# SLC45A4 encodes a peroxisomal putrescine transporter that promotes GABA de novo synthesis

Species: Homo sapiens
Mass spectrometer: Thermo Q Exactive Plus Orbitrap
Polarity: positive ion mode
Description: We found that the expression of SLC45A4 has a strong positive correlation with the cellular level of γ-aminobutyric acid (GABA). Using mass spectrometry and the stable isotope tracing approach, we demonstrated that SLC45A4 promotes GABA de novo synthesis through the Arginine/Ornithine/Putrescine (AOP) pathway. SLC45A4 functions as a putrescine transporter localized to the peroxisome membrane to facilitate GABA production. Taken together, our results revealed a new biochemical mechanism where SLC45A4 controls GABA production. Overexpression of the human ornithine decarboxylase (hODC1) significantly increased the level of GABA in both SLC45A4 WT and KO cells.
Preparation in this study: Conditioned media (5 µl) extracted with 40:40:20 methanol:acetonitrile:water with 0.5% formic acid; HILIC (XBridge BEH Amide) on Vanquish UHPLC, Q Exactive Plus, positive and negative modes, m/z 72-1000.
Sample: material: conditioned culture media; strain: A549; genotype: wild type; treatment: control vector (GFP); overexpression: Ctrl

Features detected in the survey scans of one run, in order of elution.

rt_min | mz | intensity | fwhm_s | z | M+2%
6.11 | 197.090 | 7.7e4 | 5 | - | -
6.11 | 628.886 | 7.2e4 | 2 | - | -
6.11 | 448.978 | 2.0e5 | 7 | - | -
6.11 | 674.943 | 1.4e5 | 2 | - | -
6.11 | 626.908 | 1.2e5 | 4 | - | -
6.11 | 385.209 | 1.1e5 | 3 | - | -
6.11 | 287.146 | 1.1e5 | 3 | - | -
6.11 | 739.905 | 1.0e5 | 2 | - | -
6.12 | 533.909 | 1.6e5 | 5 | - | -
6.12 | 321.950 | 1.4e5 | 6 | - | -
6.12 | 520.920 | 1.3e5 | 4 | - | -
6.12 | 191.115 | 1.3e5 | 2 | - | -
6.12 | 437.236 | 1.2e5 | 4 | - | -
6.12 | 308.933 | 1.2e5 | 4 | - | -
6.12 | 447.076 | 8.8e4 | 2 | - | -
6.12 | 128.907 | 7.1e4 | 4 | - | -
6.12 | 358.945 | 2.1e5 | 4 | - | -
6.12 | 861.919 | 2.0e5 | 2 | - | -
6.12 | 465.207 | 1.9e5 | 18 | - | -
6.12 | 832.899 | 1.8e5 | 4 | - | -
6.12 | 189.970 | 1.7e5 | 18 | - | -
6.12 | 337.967 | 1.5e5 | 20 | - | -
6.12 | 686.924 | 1.4e5 | 4 | - | -
6.12 | 206.027 | 1.4e5 | 6 | - | -
6.12 | 530.981 | 1.3e5 | 6 | - | -
6.12 | 708.912 | 1.2e5 | 3 | - | -
6.12 | 668.894 | 1.0e5 | 3 | - | -
6.12 | 682.972 | 1.0e5 | 2 | - | -
6.12 | 446.955 | 1.0e5 | 3 | - | -
6.12 | 386.077 | 7.7e4 | 3 | - | -
6.13 | 222.071 | 1.8e5 | 11 | - | -
6.13 | 350.795 | 1.5e5 | 3 | - | -
6.13 | 656.913 | 1.5e5 | 2 | - | -
6.13 | 914.901 | 1.3e5 | 2 | - | -
6.13 | 604.954 | 1.3e5 | 6 | - | -
6.13 | 582.273 | 1.3e5 | 4 | - | -
6.13 | 719.927 | 1.3e5 | 2 | - | -
6.13 | 331.209 | 1.2e5 | 5 | - | -
6.13 | 251.952 | 1.1e5 | 4 | - | -
6.13 | 120.987 | 1.1e5 | 3 | - | -
6.13 | 427.991 | 7.5e4 | 3 | - | -
6.13 | 322.970 | 1.5e5 | 10 | - | -
6.13 | 338.108 | 1.4e5 | 6 | - | -
6.13 | 492.908 | 1.3e5 | 2 | - | -
6.13 | 229.068 | 1.1e5 | 5 | - | -
6.13 | 74.861 | 1.0e5 | 5 | - | -
6.14 | 623.953 | 2.1e5 | 9 | - | -
6.14 | 502.940 | 1.8e5 | 5 | - | -
6.15 | 920.463 | 1.7e5 | 5 | 2 | -
6.15 | 638.513 | 1.7e5 | 5 | - | -
6.15 | 666.945 | 1.7e5 | 8 | - | -
6.15 | 727.929 | 1.6e5 | 3 | - | -
6.15 | 353.976 | 1.6e5 | 10 | - | -
6.15 | 754.009 | 1.6e5 | 5 | - | -
6.15 | 655.466 | 1.3e5 | 3 | - | -
6.15 | 487.189 | 1.1e5 | 6 | - | -
6.15 | 168.147 | 1.1e5 | 4 | - | -
6.15 | 727.438 | 2.0e5 | 7 | - | -
6.15 | 830.951 | 2.0e5 | 7 | - | -
6.15 | 351.211 | 1.9e5 | 5 | - | -
6.15 | 801.930 | 1.8e5 | 4 | - | -
6.15 | 518.014 | 1.8e5 | 5 | - | -
6.15 | 433.291 | 1.3e5 | 4 | - | -
6.15 | 672.996 | 1.3e5 | 8 | - | -
6.15 | 229.025 | 1.1e5 | 2 | - | -
6.15 | 742.966 | 1.0e5 | 3 | - | -
6.15 | 590.002 | 1.0e5 | 4 | - | -
6.16 | 818.970 | 2.2e5 | 6 | - | -
6.16 | 569.968 | 1.7e5 | 6 | - | -
6.16 | 326.957 | 1.6e5 | 7 | - | -
6.16 | 354.009 | 1.5e5 | 10 | - | -
6.16 | 408.960 | 1.4e5 | 6 | - | -
6.16 | 440.948 | 1.2e5 | 5 | - | -
6.16 | 896.002 | 1.7e5 | 2 | - | -
6.16 | 737.469 | 1.6e5 | 2 | - | -
6.16 | 871.951 | 1.6e5 | 6 | - | -
6.16 | 301.141 | 1.5e5 | 6 | - | -
6.16 | 82.027 | 1.4e5 | 13 | - | -
6.16 | 855.502 | 1.4e5 | 3 | - | -
6.16 | 684.487 | 1.3e5 | 5 | - | -
6.16 | 129.052 | 1.3e5 | 12 | - | -
6.16 | 778.471 | 1.3e5 | 3 | 2 | -
6.16 | 826.979 | 1.1e5 | 3 | - | -
6.16 | 574.910 | 1.0e5 | 3 | - | -
6.16 | 780.418 | 1.0e5 | 4 | - | -
6.16 | 884.018 | 1.0e5 | 2 | - | -
6.17 | 732.998 | 1.9e5 | 3 | - | -
6.17 | 891.442 | 1.7e5 | 5 | - | -
6.17 | 932.443 | 1.5e5 | 4 | - | -
6.17 | 389.229 | 1.3e5 | 6 | - | -
6.17 | 929.993 | 1.2e5 | 4 | - | -
6.17 | 147.016 | 1.2e5 | 6 | - | -
6.17 | 705.956 | 1.9e5 | 10 | - | -
6.17 | 432.717 | 1.3e5 | 3 | - | -
6.17 | 830.006 | 1.2e5 | 3 | - | -
6.17 | 505.982 | 1.1e5 | 2 | - | -
6.18 | 173.983 | 2.0e5 | 8 | - | -
6.18 | 420.993 | 1.8e5 | 6 | - | -
6.18 | 756.957 | 1.7e5 | 2 | - | -
6.18 | 908.482 | 1.4e5 | 4 | - | -
6.18 | 502.996 | 1.2e5 | 4 | - | -
6.18 | 135.003 | 2.1e5 | 15 | - | -
6.18 | 912.953 | 2.0e5 | 6 | - | -
6.18 | 643.486 | 2.0e5 | 4 | - | -
6.18 | 573.464 | 1.5e5 | 6 | - | -
6.18 | 993.008 | 1.4e5 | 6 | - | -
6.19 | 541.951 | 2.0e5 | 12 | - | -
6.19 | 847.990 | 2.0e5 | 6 | - | -
6.19 | 350.793 | 1.8e5 | 6 | - | -
6.19 | 984.922 | 1.7e5 | 3 | - | -
6.19 | 745.613 | 1.2e5 | 12 | - | -
6.19 | 212.004 | 1.1e5 | 5 | - | -
6.19 | 771.965 | 1.0e5 | 2 | - | -
6.19 | 193.143 | 1.0e5 | 4 | - | -
6.19 | 745.644 | 9.9e4 | 4 | - | -
6.19 | 615.911 | 2.1e5 | 6 | - | -
6.19 | 461.995 | 2.1e5 | 10 | - | -
6.19 | 802.017 | 2.0e5 | 2 | - | -
6.19 | 809.440 | 1.9e5 | 7 | - | -
6.19 | 952.941 | 1.8e5 | 9 | 1 | -
6.19 | 80.948 | 1.8e5 | 14 | - | -
6.19 | 351.214 | 1.8e5 | 6 | - | -
6.19 | 436.012 | 1.6e5 | 7 | - | -
6.19 | 528.478 | 1.5e5 | 6 | - | -
6.19 | 493.013 | 1.4e5 | 10 | - | -
6.19 | 469.447 | 9.8e4 | 4 | - | -
6.19 | 584.976 | 9.5e4 | 2 | - | -
6.20 | 592.939 | 2.2e5 | 9 | - | -
6.20 | 599.992 | 2.0e5 | 9 | - | -
6.20 | 879.462 | 2.0e5 | 6 | - | -
6.20 | 859.971 | 1.9e5 | 5 | - | -
6.20 | 556.009 | 1.9e5 | 6 | - | -
6.20 | 787.958 | 1.9e5 | 10 | - | -
6.20 | 518.990 | 1.7e5 | 9 | - | -
6.20 | 727.936 | 1.7e5 | 3 | - | -
6.20 | 870.938 | 1.7e5 | 12 | - | -
6.20 | 989.983 | 1.4e5 | 5 | - | -
6.20 | 163.111 | 9.0e4 | 2 | - | -
6.21 | 943.922 | 1.9e5 | 5 | - | -
6.21 | 364.952 | 1.9e5 | 15 | - | -
6.21 | 404.973 | 1.7e5 | 8 | - | -
6.21 | 543.998 | 1.6e5 | 9 | - | -
6.21 | 486.976 | 1.5e5 | 4 | - | -
6.21 | 252.980 | 1.5e5 | 11 | - | -
6.21 | 123.003 | 1.5e5 | 11 | - | -
6.21 | 580.993 | 1.4e5 | 7 | - | -
6.21 | 715.952 | 1.1e5 | 2 | - | -
6.21 | 433.295 | 8.9e4 | 3 | - | -
6.21 | 590.993 | 2.1e5 | 9 | - | -
6.21 | 645.434 | 1.8e5 | 7 | - | -
6.21 | 756.953 | 1.4e5 | 2 | - | -
6.21 | 186.911 | 1.3e5 | 2 | - | -
6.21 | 331.209 | 1.1e5 | 14 | - | -
6.21 | 338.990 | 1.1e5 | 5 | - | -
6.22 | 187.045 | 1.3e5 | 7 | - | -
6.23 | 584.943 | 2.0e5 | 7 | - | -
6.23 | 728.914 | 1.8e5 | 12 | - | -
6.23 | 271.981 | 1.5e5 | 13 | - | -
6.23 | 361.234 | 1.4e5 | 17 | - | -
6.23 | 719.927 | 1.3e5 | 3 | - | -
6.23 | 522.429 | 9.2e4 | 2 | - | -
6.23 | 604.922 | 2.1e5 | 12 | - | -
6.23 | 393.209 | 2.0e5 | 8 | - | -
6.23 | 633.941 | 2.0e5 | 8 | - | -
6.23 | 656.913 | 1.8e5 | 8 | - | -
6.23 | 750.896 | 1.6e5 | 7 | - | -
6.23 | 564.909 | 1.5e5 | 8 | - | -
6.23 | 582.273 | 1.5e5 | 4 | - | -
6.23 | 389.230 | 1.3e5 | 9 | - | -
6.23 | 437.235 | 1.3e5 | 10 | - | -
6.23 | 301.141 | 1.2e5 | 7 | - | -
6.24 | 574.910 | 1.7e5 | 5 | - | -
6.24 | 809.940 | 1.5e5 | 5 | - | -
6.24 | 106.046 | 1.0e5 | 5 | - | -
6.24 | 128.907 | 8.6e4 | 8 | - | -
6.24 | 277.089 | 2.1e5 | 3 | - | -
6.24 | 602.948 | 2.0e5 | 5 | - | -
6.24 | 168.147 | 1.3e5 | 4 | - | -
6.24 | 284.993 | 1.0e5 | 8 | - | -
6.25 | 333.152 | 1.2e5 | 13 | - | -
6.25 | 914.900 | 1.0e5 | 2 | - | -
6.25 | 303.141 | 8.9e4 | 4 | - | -
6.25 | 459.948 | 8.5e4 | 3 | - | -
6.25 | 225.205 | 1.7e5 | 10 | - | -
6.25 | 686.925 | 1.7e5 | 5 | - | -
6.25 | 810.916 | 1.6e5 | 11 | - | -
6.25 | 792.891 | 1.0e5 | 4 | - | -
6.25 | 874.894 | 8.1e4 | 3 | - | -
6.26 | 233.099 | 1.5e5 | 10 | - | -
6.26 | 481.916 | 1.3e5 | 2 | - | -
6.26 | 259.115 | 1.2e5 | 19 | - | -
6.26 | 698.905 | 8.9e4 | 3 | - | -
6.26 | 492.907 | 2.1e5 | 2 | - | -
6.26 | 739.906 | 1.4e5 | 6 | - | -
6.26 | 532.952 | 1.2e5 | 6 | - | -
6.26 | 614.955 | 1.1e5 | 4 | - | -
6.26 | 345.204 | 9.7e4 | 7 | - | -
6.26 | 648.891 | 9.5e4 | 5 | - | -
6.26 | 954.922 | 7.0e4 | 2 | - | -
6.27 | 646.912 | 2.1e5 | 3 | - | -
